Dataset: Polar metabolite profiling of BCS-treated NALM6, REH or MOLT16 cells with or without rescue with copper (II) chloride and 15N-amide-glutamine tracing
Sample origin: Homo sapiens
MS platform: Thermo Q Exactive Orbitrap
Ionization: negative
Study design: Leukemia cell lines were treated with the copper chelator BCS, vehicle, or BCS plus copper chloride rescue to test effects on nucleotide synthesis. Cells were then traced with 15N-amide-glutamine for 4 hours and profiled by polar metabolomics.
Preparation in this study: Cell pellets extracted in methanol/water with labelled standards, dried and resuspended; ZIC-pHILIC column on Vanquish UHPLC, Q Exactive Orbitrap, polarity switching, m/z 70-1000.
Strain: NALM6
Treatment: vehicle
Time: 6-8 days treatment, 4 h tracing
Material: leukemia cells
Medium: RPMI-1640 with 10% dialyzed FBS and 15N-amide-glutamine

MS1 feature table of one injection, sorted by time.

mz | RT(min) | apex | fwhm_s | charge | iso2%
425.038 | 11.06 | 1.9e6 | 4 | - | -
87.009 | 11.06 | 1.6e6 | 9 | 1 | -
135.036 | 11.06 | 1.6e6 | 7 | - | -
565.049 | 11.06 | 1.5e6 | 3 | - | -
127.005 | 11.06 | 1.3e6 | 18 | - | -
508.987 | 11.06 | 1.3e6 | 3 | - | -
351.038 | 11.06 | 1.2e6 | 3 | 1 | -
209.020 | 11.06 | 1.2e6 | 10 | - | -
135.073 | 11.06 | 1.1e6 | 6 | - | -
199.984 | 11.06 | 9.8e5 | 9 | - | -
164.058 | 11.06 | 9.2e5 | 6 | - | -
228.997 | 11.06 | 8.8e5 | 3 | - | -
307.048 | 11.06 | 8.1e5 | 3 | - | -
257.982 | 11.06 | 7.9e5 | 6 | - | -
279.053 | 11.06 | 7.7e5 | 3 | - | -
306.986 | 11.06 | 7.0e5 | 3 | 1 | 7
255.234 | 11.06 | 5.7e5 | 3 | 1 | -
85.030 | 11.06 | 5.6e5 | 10 | - | -
406.032 | 11.06 | 5.3e5 | 3 | - | -
534.971 | 11.06 | 4.7e5 | 3 | - | -
74.025 | 11.06 | 4.7e5 | 13 | - | -
161.011 | 11.06 | 4.5e5 | 9 | - | -
438.983 | 11.06 | 4.2e5 | 3 | - | -
116.037 | 11.06 | 3.7e5 | 10 | - | -
364.992 | 11.06 | 3.4e5 | 3 | - | -
391.033 | 11.06 | 3.4e5 | 3 | - | -
289.116 | 11.06 | 3.1e5 | 3 | - | -
143.109 | 11.06 | 3.1e5 | 14 | - | -
148.035 | 11.06 | 2.6e5 | 9 | - | -
350.042 | 11.06 | 2.5e5 | 3 | - | -
310.989 | 11.06 | 2.5e5 | 3 | - | -
321.047 | 11.06 | 2.5e5 | 3 | - | -
283.265 | 11.06 | 2.4e5 | 3 | - | -
73.030 | 11.06 | 2.4e5 | 9 | - | -
378.037 | 11.06 | 2.2e5 | 3 | - | -
602.988 | 11.06 | 2.1e5 | 3 | - | -
426.954 | 11.06 | 2.1e5 | 3 | - | -
293.176 | 11.06 | 2.1e5 | 3 | - | -
578.960 | 11.06 | 2.0e5 | 4 | - | -
404.029 | 11.06 | 2.0e5 | 3 | - | -
273.026 | 11.06 | 2.0e5 | 3 | - | -
452.994 | 11.06 | 2.0e5 | 3 | - | -
332.063 | 11.06 | 1.9e5 | 3 | - | -
306.052 | 11.06 | 1.9e5 | 3 | - | -
335.044 | 11.06 | 1.9e5 | 3 | - | -
440.999 | 11.06 | 1.9e5 | 3 | - | -
282.020 | 11.06 | 1.8e5 | 9 | - | -
198.987 | 11.06 | 1.8e5 | 5 | - | -
118.016 | 11.06 | 1.7e5 | 7 | - | -
380.065 | 11.06 | 1.7e5 | 3 | - | -
409.100 | 11.06 | 1.7e5 | 3 | - | -
547.964 | 11.06 | 1.7e5 | 3 | - | -
341.074 | 11.06 | 1.7e5 | 3 | - | -
421.043 | 11.06 | 1.7e5 | 3 | - | -
277.057 | 11.06 | 1.7e5 | 3 | - | -
237.026 | 11.06 | 1.7e5 | 3 | - | -
365.085 | 11.06 | 1.7e5 | 3 | - | -
363.069 | 11.06 | 1.6e5 | 3 | - | -
233.155 | 11.06 | 1.6e5 | 3 | - | -
397.965 | 11.06 | 1.6e5 | 3 | - | -
129.057 | 11.06 | 1.5e5 | 12 | - | -
206.936 | 11.06 | 1.5e5 | 7 | - | -
381.981 | 11.06 | 1.5e5 | 3 | - | -
283.021 | 11.06 | 1.4e5 | 3 | - | -
228.985 | 11.06 | 1.4e5 | 3 | - | -
435.078 | 11.06 | 1.4e5 | 3 | - | -
247.047 | 11.06 | 1.4e5 | 3 | - | -
380.037 | 11.06 | 1.4e5 | 3 | - | -
244.962 | 11.06 | 1.3e5 | 3 | - | -
233.012 | 11.06 | 1.3e5 | 3 | - | -
326.974 | 11.06 | 1.3e5 | 3 | - | -
319.044 | 11.06 | 1.3e5 | 3 | - | -
144.032 | 11.06 | 1.3e5 | 10 | - | -
81.046 | 11.06 | 1.2e5 | 13 | - | -
426.938 | 11.06 | 1.2e5 | 3 | - | -
146.011 | 11.06 | 1.2e5 | 6 | - | -
294.083 | 11.06 | 1.2e5 | 3 | - | -
647.005 | 11.08 | 2.6e5 | 3 | - | -
545.970 | 11.08 | 1.3e5 | 3 | - | -
80.965 | 11.11 | 9.1e5 | 10 | - | -
72.993 | 11.11 | 7.9e5 | 10 | - | -
98.967 | 11.11 | 1.7e5 | 9 | - | -
428.016 | 11.13 | 1.9e6 | 4 | - | -
426.022 | 11.13 | 1.9e6 | 4 | - | -
89.025 | 11.13 | 1.5e6 | 10 | - | -
265.471 | 11.13 | 8.1e5 | 4 | - | -
136.042 | 11.13 | 7.0e5 | 14 | - | -
282.519 | 11.13 | 6.7e5 | 7 | - | -
367.486 | 11.13 | 5.7e5 | 6 | - | -
76.970 | 11.13 | 4.8e5 | 9 | - | -
112.990 | 11.13 | 4.8e5 | 9 | - | -
71.014 | 11.13 | 4.7e5 | 9 | - | -
88.004 | 11.13 | 4.6e5 | 13 | - | -
98.025 | 11.13 | 3.5e5 | 13 | - | -
86.025 | 11.13 | 3.3e5 | 13 | - | -
89.006 | 11.13 | 2.9e5 | 9 | - | -
114.021 | 11.13 | 2.3e5 | 10 | - | -
122.026 | 11.13 | 1.7e5 | 9 | - | -
131.037 | 11.13 | 1.6e5 | 10 | - | -
83.025 | 11.13 | 1.5e5 | 13 | - | -
185.113 | 11.13 | 1.4e5 | 14 | - | -
280.448 | 11.13 | 1.3e5 | 6 | - | -
427.054 | 11.20 | 1.3e5 | 3 | - | -
428.016 | 11.23 | 1.6e6 | 5 | 1 | -
426.021 | 11.23 | 1.3e6 | 6 | 1 | -
117.021 | 11.23 | 1.2e6 | 6 | - | -
279.053 | 11.23 | 7.5e5 | 8 | 1 | -
179.057 | 11.23 | 7.4e5 | 19 | - | -
265.471 | 11.23 | 6.4e5 | 3 | - | -
136.042 | 11.23 | 5.9e5 | 22 | - | -
531.951 | 11.23 | 5.0e5 | 6 | 1 | -
457.997 | 11.23 | 3.5e5 | 9 | - | -
368.484 | 11.23 | 3.4e5 | 5 | - | -
423.253 | 11.23 | 2.9e5 | 8 | - | -
303.036 | 11.23 | 2.9e5 | 8 | - | -
338.073 | 11.23 | 2.0e5 | 6 | - | -
379.068 | 11.23 | 1.9e5 | 6 | - | -
278.057 | 11.23 | 1.8e5 | 8 | - | -
189.053 | 11.23 | 1.7e5 | 6 | - | -
389.017 | 11.23 | 1.6e5 | 6 | - | -
168.014 | 11.23 | 1.6e5 | 67 | - | -
290.008 | 11.23 | 1.3e5 | 6 | - | -
427.021 | 11.23 | 1.3e5 | 4 | - | -
307.068 | 11.23 | 1.2e5 | 6 | - | -
392.904 | 11.25 | 6.1e5 | 6 | 1 | -
380.064 | 11.25 | 4.9e5 | 6 | - | -
422.800 | 11.25 | 1.5e5 | 8 | - | -
366.068 | 11.25 | 1.2e5 | 8 | - | -
351.038 | 11.26 | 1.3e6 | 8 | - | -
737.975 | 11.26 | 1.3e6 | 4 | - | -
134.049 | 11.26 | 6.7e5 | 13 | - | -
403.992 | 11.26 | 5.5e5 | 6 | - | -
350.042 | 11.26 | 4.2e5 | 8 | - | -
402.996 | 11.26 | 1.8e5 | 6 | - | -
152.037 | 11.26 | 1.8e5 | 19 | - | -
561.904 | 11.26 | 1.4e5 | 2 | - | -
319.044 | 11.26 | 1.2e5 | 6 | - | -
713.502 | 11.28 | 1.4e5 | 6 | - | -
396.961 | 11.33 | 1.7e6 | 3 | 1 | -
135.036 | 11.33 | 1.1e6 | 28 | - | -
134.989 | 11.33 | 6.9e5 | 8 | - | -
364.991 | 11.33 | 6.4e5 | 3 | - | -
602.988 | 11.33 | 5.5e5 | 3 | - | -
229.987 | 11.33 | 4.8e5 | 4 | - | -
302.052 | 11.33 | 4.7e5 | 17 | 1 | -
172.959 | 11.33 | 3.6e5 | 15 | - | -
71.014 | 11.33 | 3.5e5 | 37 | - | -
396.971 | 11.33 | 3.0e5 | 2 | - | -
452.994 | 11.33 | 2.2e5 | 25 | - | -
368.008 | 11.33 | 2.1e5 | 18 | - | -
135.022 | 11.33 | 1.9e5 | 19 | - | -
207.025 | 11.33 | 1.9e5 | 12 | - | -
309.047 | 11.33 | 1.9e5 | 12 | - | -
176.021 | 11.33 | 1.4e5 | 6 | - | -
206.936 | 11.33 | 1.3e5 | 6 | - | -
357.971 | 11.35 | 3.2e5 | 13 | - | -
310.989 | 11.35 | 2.9e5 | 25 | - | -
100.041 | 11.36 | 2.2e6 | 6 | - | -
415.038 | 11.36 | 2.2e6 | 18 | 1 | 3
133.016 | 11.36 | 1.8e6 | 18 | - | -
87.009 | 11.36 | 1.8e6 | 10 | - | -
88.988 | 11.36 | 1.5e6 | 10 | - | -
99.009 | 11.36 | 1.4e6 | 13 | - | -
80.965 | 11.36 | 1.3e6 | 13 | - | -
76.970 | 11.36 | 7.5e5 | 90 | - | -
112.990 | 11.36 | 5.1e5 | 7 | - | -
155.001 | 11.36 | 5.1e5 | 8 | - | -
83.014 | 11.36 | 5.1e5 | 6 | - | -
155.994 | 11.36 | 4.4e5 | 33 | - | -
85.030 | 11.36 | 4.1e5 | 15 | - | -
96.978 | 11.36 | 4.0e5 | 210 | - | -
72.993 | 11.36 | 3.9e5 | 28 | - | -
161.011 | 11.36 | 3.6e5 | 105 | - | -
98.025 | 11.36 | 3.2e5 | 144 | - | -
73.030 | 11.36 | 3.1e5 | 9 | - | -
177.005 | 11.36 | 2.8e5 | 9 | - | -
98.967 | 11.36 | 2.4e5 | 54 | - | -
86.025 | 11.36 | 2.3e5 | 61 | - | -
176.034 | 11.36 | 1.9e5 | 10 | - | -
131.037 | 11.36 | 1.6e5 | 42 | - | -
84.009 | 11.36 | 1.3e5 | 6 | - | -
437.019 | 11.38 | 2.0e6 | 23 | 1 | -
74.025 | 11.38 | 3.5e5 | 180 | - | -
116.037 | 11.38 | 3.4e5 | 21 | - | -
317.016 | 11.38 | 2.9e5 | 12 | 1 | -
114.021 | 11.38 | 2.6e5 | 78 | - | -
207.006 | 11.38 | 2.1e5 | 15 | - | -
423.253 | 11.38 | 1.9e5 | 10 | - | -
166.016 | 11.38 | 1.8e5 | 19 | - | -
241.013 | 11.38 | 1.6e5 | 6 | - | -
259.023 | 11.38 | 1.5e5 | 12 | - | -
321.046 | 11.38 | 1.3e5 | 18 | - | -
445.005 | 11.38 | 1.2e5 | 20 | - | -
263.945 | 11.40 | 1.3e5 | 15 | - | -
391.033 | 11.41 | 2.3e6 | 4 | 1 | -
138.021 | 11.41 | 1.3e6 | 90 | 1 | -
146.047 | 11.41 | 9.7e5 | 7 | - | -
135.026 | 11.41 | 8.3e5 | 9 | - | -
390.037 | 11.41 | 6.6e5 | 4 | - | -
406.032 | 11.41 | 5.2e5 | 22 | - | -
155.002 | 11.41 | 4.9e5 | 10 | - | -
132.032 | 11.41 | 4.6e5 | 13 | - | -
135.039 | 11.41 | 4.1e5 | 18 | - | -
88.004 | 11.41 | 4.0e5 | 86 | - | -
164.058 | 11.41 | 3.8e5 | 7 | - | -
143.000 | 11.41 | 3.4e5 | 22 | - | -
165.021 | 11.41 | 3.3e5 | 460 | - | -
242.177 | 11.41 | 2.4e5 | 444 | - | -
372.004 | 11.41 | 2.3e5 | 12 | - | -
197.978 | 11.41 | 2.0e5 | 9 | - | -
129.057 | 11.41 | 1.9e5 | 455 | - | -
190.037 | 11.41 | 1.8e5 | 19 | - | -
192.024 | 11.41 | 1.5e5 | 24 | - | -
229.977 | 11.41 | 1.5e5 | 12 | - | -
244.060 | 11.41 | 1.2e5 | 6 | - | -
112.006 | 11.41 | 1.2e5 | 10 | - | -
364.991 | 11.43 | 2.1e6 | 3 | 1 | 9
407.028 | 11.43 | 1.7e6 | 22 | 1 | -
379.033 | 11.43 | 1.5e6 | 6 | - | -
602.988 | 11.43 | 1.3e6 | 4 | 1 | -
381.049 | 11.43 | 3.8e5 | 3 | - | -
503.056 | 11.43 | 3.5e5 | 4 | - | -
378.037 | 11.43 | 3.4e5 | 9 | - | -
274.001 | 11.43 | 3.2e5 | 2 | - | -
426.937 | 11.43 | 3.1e5 | 3 | - | -
260.993 | 11.43 | 3.0e5 | 4 | - | -
276.988 | 11.43 | 2.9e5 | 3 | - | -
275.014 | 11.43 | 2.9e5 | 6 | - | -
363.069 | 11.43 | 2.8e5 | 4 | 1 | -
367.052 | 11.43 | 2.7e5 | 4 | - | -
423.000 | 11.43 | 2.4e5 | 7 | - | -
382.064 | 11.43 | 2.4e5 | 6 | - | -
319.079 | 11.43 | 2.3e5 | 3 | 1 | -
351.057 | 11.43 | 2.1e5 | 3 | - | -
294.083 | 11.43 | 2.0e5 | 4 | - | -
303.975 | 11.43 | 1.9e5 | 3 | - | -
320.063 | 11.43 | 1.6e5 | 4 | - | -
383.047 | 11.43 | 1.6e5 | 6 | - | -
276.073 | 11.43 | 1.5e5 | 4 | - | -
291.084 | 11.43 | 1.4e5 | 6 | - | -
304.061 | 11.43 | 1.3e5 | 2 | - | -
275.089 | 11.43 | 1.3e5 | 7 | - | -
169.993 | 11.43 | 2.4e6 | 6 | - | -
138.987 | 11.43 | 2.2e6 | 4 | - | -
96.970 | 11.43 | 1.6e6 | 19 | - | -
350.976 | 11.43 | 1.1e6 | 3 | - | -
335.043 | 11.43 | 1.1e6 | 3 | - | -
363.038 | 11.43 | 7.7e5 | 10 | 1 | -
182.011 | 11.43 | 7.2e5 | 136 | - | -
201.053 | 11.43 | 4.5e5 | 10 | - | -
362.996 | 11.43 | 3.2e5 | 17 | - | -
334.047 | 11.43 | 2.6e5 | 3 | - | -
362.042 | 11.43 | 2.5e5 | 5 | - | -
109.042 | 11.43 | 2.1e5 | 15 | - | -
424.056 | 11.43 | 1.7e5 | 7 | - | -
352.041 | 11.43 | 1.4e5 | 10 | 1 | -
114.058 | 11.43 | 1.4e5 | 15 | - | -
130.016 | 11.43 | 1.4e5 | 33 | - | -
112.014 | 11.43 | 1.3e5 | 30 | - | -
465.089 | 11.43 | 1.2e5 | 28 | - | -
232.028 | 11.45 | 2.1e5 | 27 | - | -
261.949 | 11.46 | 1.6e6 | 16 | 1 | -
228.997 | 11.46 | 1.1e6 | 30 | - | -
134.990 | 11.46 | 4.3e5 | 15 | - | -
205.036 | 11.46 | 2.1e5 | 15 | - | -
135.040 | 11.46 | 1.7e5 | 19 | - | -
366.068 | 11.46 | 1.2e5 | 21 | - | -
303.084 | 11.46 | 1.2e5 | 10 | - | -
94.993 | 11.46 | 1.2e5 | 31 | - | -
241.060 | 11.46 | 1.2e5 | 7 | - | -
341.073 | 11.48 | 6.0e5 | 14 | 1 | -
115.042 | 11.48 | 2.5e5 | 453 | - | -
667.024 | 11.51 | 1.9e5 | 22 | - | -
438.995 | 11.51 | 1.4e5 | 15 | - | -
305.052 | 11.51 | 1.3e5 | 34 | - | -
459.002 | 11.53 | 4.6e5 | 22 | - | -
154.977 | 11.53 | 4.1e5 | 13 | - | -
451.074 | 11.53 | 2.0e5 | 18 | 1 | -
162.042 | 11.53 | 1.4e5 | 22 | - | -
350.054 | 11.53 | 1.4e5 | 22 | - | -
184.987 | 11.56 | 1.7e6 | 16 | - | -
206.032 | 11.56 | 9.3e5 | 21 | 1 | -
214.017 | 11.56 | 4.5e5 | 36 | - | -
78.959 | 11.56 | 2.2e5 | 6 | - | -
158.011 | 11.56 | 1.9e5 | 39 | - | -
643.118 | 11.57 | 1.3e5 | 17 | - | -
404.006 | 11.57 | 1.2e5 | 16 | - | -
334.011 | 11.58 | 1.4e6 | 12 | - | -
421.043 | 11.58 | 1.0e6 | 21 | - | -
263.022 | 11.58 | 3.6e5 | 11 | - | -
334.023 | 11.58 | 3.4e5 | 10 | 1 | -
277.057 | 11.58 | 2.7e5 | 13 | - | -
365.018 | 11.58 | 2.1e5 | 12 | - | -
319.012 | 11.58 | 1.7e5 | 12 | - | -
297.047 | 11.58 | 1.5e5 | 15 | - | -
368.977 | 11.58 | 1.3e5 | 9 | - | -
403.032 | 11.60 | 5.0e5 | 21 | - | -
404.028 | 11.60 | 2.4e6 | 19 | 1 | -
188.021 | 11.60 | 9.7e5 | 40 | - | -
149.011 | 11.60 | 7.4e5 | 13 | - | -
157.013 | 11.60 | 5.9e5 | 34 | - | -
235.047 | 11.60 | 2.9e5 | 15 | - | -
246.991 | 11.60 | 1.6e5 | 9 | - | -
197.978 | 11.60 | 1.6e5 | 16 | - | -
88.988 | 11.63 | 9.6e5 | 9 | - | -
316.012 | 11.63 | 1.6e5 | 10 | - | -
403.045 | 11.63 | 1.5e5 | 15 | - | -
245.031 | 11.63 | 1.4e5 | 15 | - | -
308.026 | 11.63 | 1.4e5 | 9 | - | -
332.044 | 11.63 | 1.2e5 | 15 | - | -
602.988 | 11.65 | 3.3e5 | 3 | 1 | -
303.017 | 11.65 | 1.5e5 | 3 | - | -
421.056 | 11.65 | 1.2e5 | 21 | - | -
128.001 | 11.65 | 2.5e6 | 39 | - | -
306.986 | 11.65 | 2.4e6 | 3 | 1 | -
124.000 | 11.65 | 9.3e5 | 51 | - | -
99.009 | 11.65 | 7.8e5 | 7 | - | -
138.987 | 11.65 | 6.6e5 | 6 | - | -
135.026 | 11.65 | 4.9e5 | 13 | - | -
229.987 | 11.65 | 3.2e5 | 5 | - | -
350.976 | 11.65 | 2.8e5 | 3 | - | -
276.988 | 11.65 | 2.0e5 | 3 | - | -
295.031 | 11.65 | 1.8e5 | 5 | - | -
260.993 | 11.65 | 1.7e5 | 4 | - | -
134.990 | 11.68 | 3.0e5 | 13 | - | -
239.004 | 11.68 | 2.4e5 | 25 | - | -
488.051 | 11.68 | 1.8e5 | 15 | - | -
334.047 | 11.68 | 1.7e5 | 17 | - | -
275.041 | 11.68 | 1.7e5 | 19 | - | -
129.094 | 11.68 | 1.4e5 | 55 | - | -
213.021 | 11.68 | 1.4e5 | 34 | - | -
259.023 | 11.68 | 1.4e5 | 12 | - | -
261.967 | 11.68 | 1.2e5 | 10 | - | -
359.074 | 11.70 | 1.5e5 | 13 | 1 | -
335.043 | 11.70 | 6.0e5 | 17 | 1 | -
365.036 | 11.70 | 2.9e5 | 21 | - | -
144.032 | 11.70 | 2.4e5 | 40 | - | -
126.021 | 11.70 | 2.4e5 | 48 | - | -
293.050 | 11.70 | 2.1e5 | 24 | - | -
371.539 | 11.70 | 1.7e5 | 12 | 2 | -
265.057 | 11.70 | 1.6e5 | 15 | - | -
339.058 | 11.70 | 1.3e5 | 19 | - | -
257.982 | 11.73 | 1.3e6 | 4 | 1 | 16
155.002 | 11.73 | 3.9e5 | 18 | - | -
602.988 | 11.73 | 2.2e5 | 4 | - | -
333.047 | 11.73 | 1.9e5 | 19 | - | -
744.085 | 11.73 | 1.7e5 | 30 | - | -
179.021 | 11.73 | 1.5e5 | 15 | - | -
288.977 | 11.73 | 1.2e5 | 16 | - | -
336.026 | 11.73 | 1.2e5 | 12 | - | -
440.999 | 11.75 | 1.7e5 | 10 | - | -
185.113 | 11.75 | 2.0e5 | 456 | - | -
353.054 | 11.75 | 1.8e5 | 13 | - | -
134.049 | 11.75 | 1.8e5 | 26 | - | -
410.103 | 11.75 | 1.8e5 | 12 | 1 | -
154.064 | 11.75 | 1.4e5 | 9 | - | -
337.023 | 11.77 | 5.5e5 | 9 | - | -
367.050 | 11.77 | 3.1e5 | 15 | - | -
406.044 | 11.78 | 1.1e6 | 15 | 1 | -
439.035 | 11.78 | 8.1e5 | 12 | 1 | -
312.008 | 11.78 | 6.1e5 | 35 | - | -
395.026 | 11.78 | 2.6e5 | 22 | 1 | -
168.982 | 11.78 | 2.4e5 | 10 | - | -
232.011 | 11.78 | 1.7e5 | 10 | - | -
397.062 | 11.78 | 1.6e5 | 18 | - | -
483.044 | 11.78 | 1.2e5 | 7 | - | -
417.053 | 11.80 | 5.2e5 | 12 | 1 | -
348.058 | 11.80 | 2.8e5 | 18 | - | -
424.055 | 11.80 | 1.5e6 | 17 | - | -
409.100 | 11.80 | 8.5e5 | 19 | - | -
99.009 | 11.80 | 6.4e5 | 6 | - | -
165.049 | 11.80 | 5.5e5 | 10 | - | -
165.034 | 11.80 | 4.6e5 | 7 | - | -
362.085 | 11.80 | 4.3e5 | 11 | - | -
237.026 | 11.80 | 4.2e5 | 27 | - | -
611.146 | 11.80 | 3.6e5 | 15 | 1 | -
405.048 | 11.80 | 2.9e5 | 16 | - | -
155.994 | 11.80 | 2.8e5 | 17 | - | -
408.060 | 11.80 | 2.0e5 | 16 | 1 | -
450.090 | 11.80 | 1.9e5 | 15 | - | -
485.060 | 11.80 | 1.8e5 | 9 | - | -
343.031 | 11.80 | 1.8e5 | 15 | - | -
135.074 | 11.80 | 1.8e5 | 9 | - | -
449.037 | 11.80 | 1.7e5 | 13 | - | -
193.036 | 11.80 | 1.3e5 | 16 | - | -
191.038 | 11.80 | 1.3e5 | 13 | - | -
423.058 | 11.82 | 4.3e5 | 13 | - | -
87.009 | 11.83 | 1.7e6 | 12 | - | -
441.051 | 11.83 | 1.7e6 | 12 | 1 | -
100.989 | 11.83 | 1.7e6 | 15 | - | -
267.036 | 11.83 | 1.0e6 | 12 | 1 | 1
443.014 | 11.83 | 4.4e5 | 12 | 1 | -
381.049 | 11.83 | 3.9e5 | 21 | - | -
578.961 | 11.83 | 3.0e5 | 23 | 1 | 19
453.090 | 11.83 | 2.6e5 | 19 | - | -
140.982 | 11.83 | 2.4e5 | 12 | - | -
671.056 | 11.83 | 2.2e5 | 8 | - | -
279.036 | 11.83 | 2.1e5 | 12 | - | -
383.065 | 11.83 | 2.0e5 | 10 | 1 | -
457.025 | 11.83 | 1.6e5 | 11 | 1 | -
